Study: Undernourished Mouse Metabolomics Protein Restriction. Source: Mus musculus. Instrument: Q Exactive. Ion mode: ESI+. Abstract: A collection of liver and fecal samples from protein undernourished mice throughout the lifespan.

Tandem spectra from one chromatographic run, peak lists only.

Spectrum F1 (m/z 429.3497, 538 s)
• 55.056,224
• 57.072,211
• 69.072,723
• 81.072,153
• 83.088,302
• 95.089,137
• 151.080,219
• 165.096,178
• 167.076,999
• 429.350,143

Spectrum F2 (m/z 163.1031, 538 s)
• 54.036,999
• 81.047,782
• 82.055,753
• 95.063,116
• 97.079,25
• 122.075,898
• 123.083,364
• 136.091,130
• 140.087,78
• 163.103,452

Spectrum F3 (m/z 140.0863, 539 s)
• 55.031,144
• 57.937,44
• 58.067,999
• 69.072,175
• 70.067,195
• 72.083,57
• 83.063,415
• 96.084,49
• 116.976,197
• 123.096,75

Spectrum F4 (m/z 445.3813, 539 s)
• 55.056,121
• 69.072,263
• 83.088,148
• 137.100,94
• 149.101,115
• 151.080,89
• 165.096,999
• 191.113,88
• 205.128,104
• 427.371,136

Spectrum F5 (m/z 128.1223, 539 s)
• 59.062,97
• 70.067,422
• 85.079,319
• 86.063,26
• 100.079,37
• 111.095,999
• 128.122,162

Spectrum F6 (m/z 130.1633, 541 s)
• 57.072,100
• 72.083,18
• 74.099,121
• 78.001,14
• 86.009,10
• 86.099,12
• 87.007,68
• 88.115,379
• 113.967,18
• 130.163,999

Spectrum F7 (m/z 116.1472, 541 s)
• 56.051,23
• 57.072,37
• 70.067,92
• 71.088,47
• 72.083,53
• 74.099,498
• 79.057,25
• 81.072,73
• 98.100,555
• 116.147,999

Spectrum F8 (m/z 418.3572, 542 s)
• 69.072,115
• 81.072,135
• 136.056,334
• 137.064,988
• 138.072,360
• 150.072,198
• 151.080,164
• 177.097,699
• 400.346,393
• 418.358,999

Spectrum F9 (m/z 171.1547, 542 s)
• 55.056,226
• 72.047,903
• 83.088,256
• 89.074,903
• 90.954,26
• 100.115,346
• 142.027,31
• 151.942,27
• 161.797,28
• 171.154,999

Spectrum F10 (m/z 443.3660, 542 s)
• 69.072,110
• 81.072,199
• 95.088,124
• 109.105,121
• 137.101,82
• 149.101,147
• 165.096,999
• 177.096,74
• 205.128,197
• 443.366,99

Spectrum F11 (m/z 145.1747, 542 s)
• 55.056,32
• 62.931,383
• 72.083,37
• 100.079,23
• 100.115,430
• 103.959,51
• 121.970,999

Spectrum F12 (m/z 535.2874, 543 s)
• 177.060,145
• 405.220,55
• 419.236,71
• 433.258,38
• 434.256,47
• 435.267,96
• 447.233,101
• 461.255,35
• 507.292,99
• 535.287,999
